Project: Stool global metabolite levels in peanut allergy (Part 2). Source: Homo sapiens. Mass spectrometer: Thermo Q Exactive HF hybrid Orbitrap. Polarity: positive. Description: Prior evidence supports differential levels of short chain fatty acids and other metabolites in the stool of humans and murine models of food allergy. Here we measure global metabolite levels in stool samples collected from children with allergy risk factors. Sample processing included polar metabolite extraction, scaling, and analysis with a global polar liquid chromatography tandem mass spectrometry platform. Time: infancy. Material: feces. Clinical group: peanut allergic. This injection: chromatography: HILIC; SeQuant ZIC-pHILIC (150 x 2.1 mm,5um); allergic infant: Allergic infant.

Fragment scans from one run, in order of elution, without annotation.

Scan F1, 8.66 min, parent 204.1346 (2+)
53.0395[223]
60.0452[468]
68.0502[207]
69.0343[453]
70.0658[231]
71.0500[518]
71.0612[464]
80.0502[203]
81.0343[377]
84.0451[1605]
96.0450[2087]
97.0290[611]
98.0606[884]
109.0288[558]
126.0553[3625]
127.0395[327]
134.0813[276]
138.0551[10000]
144.0657[3538]
158.1286[513]
168.0656[2421]
186.0761[1658]
204.1345[4429]

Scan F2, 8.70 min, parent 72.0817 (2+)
51.1913[192]
55.0552[1687]
57.6540[202]
58.5975[190]
58.9326[277]
58.9808[233]
63.8557[302]
64.4112[264]
66.3142[208]
66.5269[192]
66.9631[186]
68.9441[247]
72.0816[10000]
74.9290[208]
74.9822[273]
77.9401[278]
78.2389[233]
78.2455[263]
78.2587[219]
78.3178[326]
81.7342[238]
81.7893[310]
81.7944[307]
81.9039[249]
85.6006[276]
85.6710[362]
85.7521[255]
86.3596[299]

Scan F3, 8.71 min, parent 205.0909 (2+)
84.0452[229]
91.0548[316]
97.0484[388]
115.0547[450]
117.0576[275]
118.0655[2179]
126.0552[393]
127.0587[1006]
130.0653[234]
132.0810[515]
138.0551[552]
139.0587[2629]
142.0651[268]
143.0731[491]
144.0658[413]
144.0809[619]
145.0694[1022]
146.0602[2544]
159.0920[399]
169.0690[756]
187.0803[576]
188.0708[10000]

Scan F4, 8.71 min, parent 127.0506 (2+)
81.0455[10000]
127.0505[2925]

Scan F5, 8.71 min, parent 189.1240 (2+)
60.0817[5771]
70.0661[277]
84.0451[1063]
85.0291[1605]
95.0134[224]
102.0555[343]
126.0918[241]
130.0501[10000]
147.0635[374]
189.1235[2639]

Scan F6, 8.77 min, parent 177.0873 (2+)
70.0660[5654]
71.0500[10000]
88.0764[964]
99.0449[481]
114.0555[1625]
117.0552[797]
131.0816[4675]
134.0814[1875]
160.0605[2467]
177.0869[1108]

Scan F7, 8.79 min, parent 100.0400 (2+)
55.0187[1033]
55.0551[882]
56.0504[7793]
72.0452[10000]
72.0814[1243]
82.0296[742]
82.0660[2162]
83.0862[711]
100.0400[6620]

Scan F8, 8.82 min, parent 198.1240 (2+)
60.0817[2888]
68.0503[1765]
95.0610[10000]
154.1340[8608]
198.1239[4136]

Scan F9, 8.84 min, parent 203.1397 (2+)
60.0453[365]
70.0659[936]
70.6969[140]
72.0452[193]
72.0816[994]
72.8588[159]
79.1730[133]
79.1976[132]
79.3339[183]
82.9033[118]
84.0815[2603]
86.3638[156]
86.6823[133]
86.7128[178]
95.1358[119]
95.1426[119]
107.8801[145]
112.0760[411]
114.0917[3542]
116.0711[549]
125.0710[187]
126.0916[223]
140.1071[155]
143.1180[4036]
144.1027[218]
167.0816[134]
185.0926[165]
203.1392[10000]

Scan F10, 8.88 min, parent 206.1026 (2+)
56.0503[1069]
58.0660[270]
60.0452[264]
68.0503[695]
72.7424[182]
75.9443[182]
75.9684[216]
79.2323[197]
82.0656[178]
84.0450[2301]
85.0290[516]
86.3609[171]
96.0814[2083]
102.0552[194]
104.0502[223]
124.0758[851]
128.0705[430]
132.0445[4848]
142.0863[1966]
146.0814[269]
160.0971[3493]
162.0547[612]
164.0919[754]
170.0814[4783]
178.0500[4672]
188.0920[3426]
189.0741[962]
206.1024[10000]

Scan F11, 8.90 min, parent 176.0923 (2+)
54.1297[86]
58.9386[86]
67.0549[142]
68.0504[892]
75.8938[118]
77.9450[84]
79.2312[102]
79.2534[92]
79.2685[90]
82.8114[84]
84.0449[300]
84.0811[89]
86.0606[87]
86.5976[90]
86.6912[88]
94.0657[316]
95.0498[270]
98.0607[269]
112.0398[238]
112.0759[648]
114.0554[1714]
122.0610[123]
123.0443[102]
130.0863[649]
132.2305[86]
140.0707[737]
158.0813[2307]
176.0918[10000]

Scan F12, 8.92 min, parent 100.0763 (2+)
55.0189[77]
55.0551[167]
56.0503[1082]
72.0452[720]
72.0816[154]
82.0657[627]
83.0862[64]
100.0762[10000]

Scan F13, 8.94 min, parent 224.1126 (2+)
56.0505[710]
57.0344[511]
60.0453[3145]
69.0343[1490]
82.0663[218]
83.0497[872]
85.0293[741]
86.0608[237]
98.0610[267]
102.0556[238]
110.0604[1237]
111.0444[1901]
128.0706[869]
129.0548[928]
144.0452[513]
146.0814[1127]
149.0844[464]
152.0719[238]
162.0550[3796]
164.0699[240]
164.0920[2200]
170.0815[239]
178.0862[433]
182.1022[1334]
188.0921[6001]
206.0807[329]
206.1026[10000]
224.1137[4321]

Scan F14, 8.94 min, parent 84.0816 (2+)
55.0551[92]
56.0504[1702]
67.0550[141]
69.1318[98]
72.0320[94]
72.0430[119]
72.0474[112]
72.0522[77]
75.1420[101]
75.1467[90]
75.1519[71]
78.3762[79]
78.4405[84]
78.4454[118]
78.4503[142]
78.4649[104]
78.4992[76]
81.9717[79]
81.9769[94]
81.9923[79]
84.0815[10000]
85.7210[72]
85.7355[87]
85.7411[97]
85.7471[108]
86.3588[69]
94.1039[76]
98.7523[77]

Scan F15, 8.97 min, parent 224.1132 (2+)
56.0504[512]
60.0453[3193]
61.0292[264]
69.0344[1161]
81.0346[206]
82.0663[240]
83.0499[731]
84.0452[297]
85.0291[699]
86.0612[247]
98.0604[274]
99.0446[214]
102.0556[273]
110.0604[1263]
111.0445[2155]
128.0708[1157]
129.0551[1136]
134.0604[251]
144.0446[453]
146.0812[1250]
162.0550[4819]
164.0920[1997]
170.0813[549]
182.1026[1842]
188.0919[6177]
206.1026[10000]
224.1134[4158]

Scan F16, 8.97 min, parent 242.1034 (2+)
55.0551[52]
71.6508[56]
77.9398[55]
78.0129[68]
81.5189[55]
83.0499[65]
96.0450[2494]
110.0604[182]
152.0707[1015]
242.1025[10000]

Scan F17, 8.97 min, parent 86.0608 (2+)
50.3588[69]
54.1264[83]
55.2917[64]
58.0659[76]
58.9353[73]
66.4693[63]
69.0343[699]
69.0707[633]
70.7873[65]
71.5143[78]
73.4349[71]
74.5563[90]
74.7046[108]
74.7096[83]
77.9060[80]
77.9438[63]
77.9702[68]
77.9909[115]
81.3473[74]
81.3592[69]
81.3773[78]
81.4774[94]
81.4932[112]
81.4988[85]
86.0608[10000]
89.2579[70]
93.5868[89]
96.2242[85]

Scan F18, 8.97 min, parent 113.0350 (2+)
68.0141[107]
95.0246[3572]
96.2297[72]
113.0350[10000]

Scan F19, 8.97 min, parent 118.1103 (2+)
55.0551[1722]
72.0816[10000]

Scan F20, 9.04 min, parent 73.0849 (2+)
55.0551[646]
56.0585[10000]
57.0582[746]
58.0616[1938]
73.0849[7104]

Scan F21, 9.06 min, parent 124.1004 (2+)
59.0685[1735]
77.0920[10000]
124.0997[304]

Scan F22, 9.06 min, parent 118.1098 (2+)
55.0551[1840]
72.0816[10000]

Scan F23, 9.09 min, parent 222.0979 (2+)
60.0453[631]
69.0343[504]
80.0502[241]
81.0343[237]
84.0451[2189]
96.0449[2288]
97.0290[544]
98.0605[1390]
109.0290[465]
126.0552[5112]
138.0551[10000]
144.0658[3469]
168.0656[4226]
186.0763[4224]
204.0869[5630]

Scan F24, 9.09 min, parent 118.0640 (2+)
55.0551[1296]
72.0816[10000]

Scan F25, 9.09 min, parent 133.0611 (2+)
58.9340[469]
70.6939[613]
72.0452[2380]
73.0404[2551]
74.7679[565]
77.9445[649]
77.9757[443]
78.0503[505]
78.0738[699]
78.0785[446]
81.5412[443]
81.5844[641]
85.1903[513]
85.2750[534]
85.3056[503]
85.3109[576]
87.0269[560]
87.1001[3003]
89.3215[511]
89.3276[609]
89.3562[497]
90.0557[7388]
93.6276[748]
103.2661[489]
107.8758[554]
114.3805[475]
115.0507[10000]
127.4412[610]

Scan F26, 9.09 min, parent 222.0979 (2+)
53.0395[202]
60.0454[579]
69.0343[686]
80.0502[229]
81.0342[485]
84.0452[1840]
96.0450[2168]
97.0291[616]
98.0608[1047]
109.0291[238]
126.0552[5059]
138.0551[10000]
144.0656[3132]
168.0657[3657]
186.0762[4167]
204.0869[5654]

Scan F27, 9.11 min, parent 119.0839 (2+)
55.0551[523]
56.0585[1733]
72.0816[2783]
73.0849[10000]

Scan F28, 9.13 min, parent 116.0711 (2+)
70.0659[10000]
116.0709[2939]

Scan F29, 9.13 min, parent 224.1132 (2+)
55.0552[201]
56.0506[593]
60.0453[3591]
69.0344[999]
80.0503[210]
82.0658[227]
83.0496[802]
85.0293[453]
98.0612[224]
102.0557[485]
110.0604[1058]
111.0445[1899]
128.0709[865]
129.0550[1178]
144.0446[764]
146.0818[953]
162.0550[5439]
164.0920[1559]
170.0816[624]
182.1022[2205]
188.0919[6060]
206.0446[209]
206.1025[10000]
224.1133[4805]

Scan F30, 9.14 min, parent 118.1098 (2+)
55.0551[1710]
72.0816[10000]

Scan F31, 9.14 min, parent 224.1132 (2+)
55.0551[222]
56.0504[606]
60.0453[3867]
69.0343[1377]
72.0453[215]
78.6688[234]
80.0502[425]
81.0343[234]
82.0657[241]
82.2515[224]
83.0500[895]
84.0453[222]
85.0290[495]
98.0607[584]
110.0605[1339]
111.0445[1940]
116.0495[218]
128.0708[1088]
129.0549[1511]
144.0442[876]
146.0816[976]
162.0551[5723]
164.0921[1625]
170.0814[624]
182.1026[2510]
188.0920[6860]
206.1025[10000]
224.1130[5352]

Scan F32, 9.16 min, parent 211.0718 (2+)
72.0452[5532]
96.0450[10000]
116.0345[231]
122.0604[1206]
165.0664[572]
167.0817[3608]
193.0610[2075]
194.0450[2708]
211.0715[9912]

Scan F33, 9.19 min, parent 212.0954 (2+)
58.0660[577]
59.0500[121]
72.0452[331]
72.0816[420]
73.0486[209]
88.0764[165]
90.0918[271]
96.0450[534]
97.0482[469]
123.0112[376]
168.0687[136]
168.0851[251]
194.0640[119]
195.0486[216]
212.0951[10000]

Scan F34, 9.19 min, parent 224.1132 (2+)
56.0505[555]
60.0453[3870]
69.0344[1042]
78.1916[205]
80.0503[282]
83.0500[726]
84.0451[230]
85.0292[257]
90.0557[214]
98.0610[247]
110.0607[1262]
111.0444[1991]
116.0499[264]
128.0708[966]
129.0548[1307]
134.0599[239]
144.0446[690]
146.0811[1320]
162.0551[6074]
164.0921[1447]
170.0813[243]
182.1021[2067]
188.0919[6299]
206.0447[302]
206.1025[10000]
224.1132[5708]

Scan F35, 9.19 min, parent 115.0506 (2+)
55.0187[2200]
56.0140[259]
61.0407[894]
70.0297[2512]
70.0662[226]
72.0451[1488]
73.0405[10000]
78.0122[267]
81.4543[218]
85.2684[222]
89.2076[204]
96.2223[233]
98.0243[1603]
115.0506[6929]

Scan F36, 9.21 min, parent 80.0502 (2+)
53.0395[181]
80.0503[10000]

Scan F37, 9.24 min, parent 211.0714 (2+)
72.0452[5049]
96.0450[8994]
116.0345[257]
122.0603[1115]
165.0660[540]
167.0816[3030]
193.0611[1566]
194.0450[2289]
211.0715[10000]

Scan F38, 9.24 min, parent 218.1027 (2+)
56.0504[389]
71.0500[1267]
82.0658[367]
84.0451[6372]
84.0815[406]
102.0555[2062]
126.0914[284]
128.0713[496]
130.0501[10000]
148.0605[8110]
172.0969[1879]
200.0894[451]
218.1024[5356]

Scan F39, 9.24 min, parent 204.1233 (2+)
55.0551[1877]
58.0659[1153]
59.0499[345]
60.0452[377]
69.0342[392]
70.0660[482]
80.0500[276]
82.0658[285]
83.0497[360]
84.0451[1224]
96.0448[1626]
97.0288[359]
98.0605[883]
100.0760[285]
101.0602[2527]
101.0793[421]
104.0710[1267]
112.1124[809]
126.0552[3115]
127.0392[161]
138.0550[7388]
140.1070[4177]
144.0658[2671]
158.1176[5391]
168.0656[1656]
168.1015[361]
186.0763[1549]
204.1228[10000]

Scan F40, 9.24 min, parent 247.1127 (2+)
61.0292[235]
73.0292[1191]
74.0326[538]
114.0666[9746]
115.0704[6992]
124.0873[714]
201.1234[226]
247.1111[10000]

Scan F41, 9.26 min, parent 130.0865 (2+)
56.0505[302]
84.0453[283]
84.0815[10000]
130.0865[4397]

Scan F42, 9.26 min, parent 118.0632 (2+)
55.0551[1548]
72.0816[10000]

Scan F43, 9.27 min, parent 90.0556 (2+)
52.5260[942]
58.9340[1383]
64.4145[1307]
72.0450[5723]
72.0816[9644]
76.8669[980]
77.8252[936]
77.9393[1204]
78.1334[1171]
78.1382[997]
85.3933[1089]
85.4214[1241]
90.0556[10000]
103.3840[944]
107.8733[1060]

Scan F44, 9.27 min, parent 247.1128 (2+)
73.0292[1656]
74.0326[590]
114.0666[9497]
115.0632[1007]
115.0705[6670]
124.0872[651]
247.1110[10000]

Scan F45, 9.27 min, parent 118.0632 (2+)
55.0551[1466]
72.0816[10000]

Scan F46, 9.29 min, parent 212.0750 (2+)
58.0660[3011]
59.0499[497]
70.0659[404]
72.0452[4494]
72.0815[2515]
73.0485[2069]
88.0762[569]
90.0919[1494]
96.0449[5143]
97.0483[5825]
123.0112[1641]
123.0637[1154]
166.0688[573]
167.0814[311]
168.0692[413]
168.0849[3145]
194.0642[2246]
195.0485[3596]
212.0742[10000]

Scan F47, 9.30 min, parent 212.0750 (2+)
58.0661[2948]
59.0499[462]
72.0452[4230]
72.0816[2088]
73.0485[2141]
88.0763[648]
90.0922[1474]
96.0450[5536]
97.0483[5940]
122.0605[401]
123.0114[1677]
123.0636[1158]
166.0689[426]
168.0850[3947]
194.0646[1990]
195.0484[3095]
212.0743[10000]

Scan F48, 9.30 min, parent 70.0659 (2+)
68.0502[163]
70.0659[10000]

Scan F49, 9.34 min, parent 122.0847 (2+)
75.0764[10000]
122.0847[3315]

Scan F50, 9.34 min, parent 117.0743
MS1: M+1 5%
70.0660[2930]
71.0692[10000]
117.0745[3804]

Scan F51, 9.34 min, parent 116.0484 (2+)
70.0659[10000]
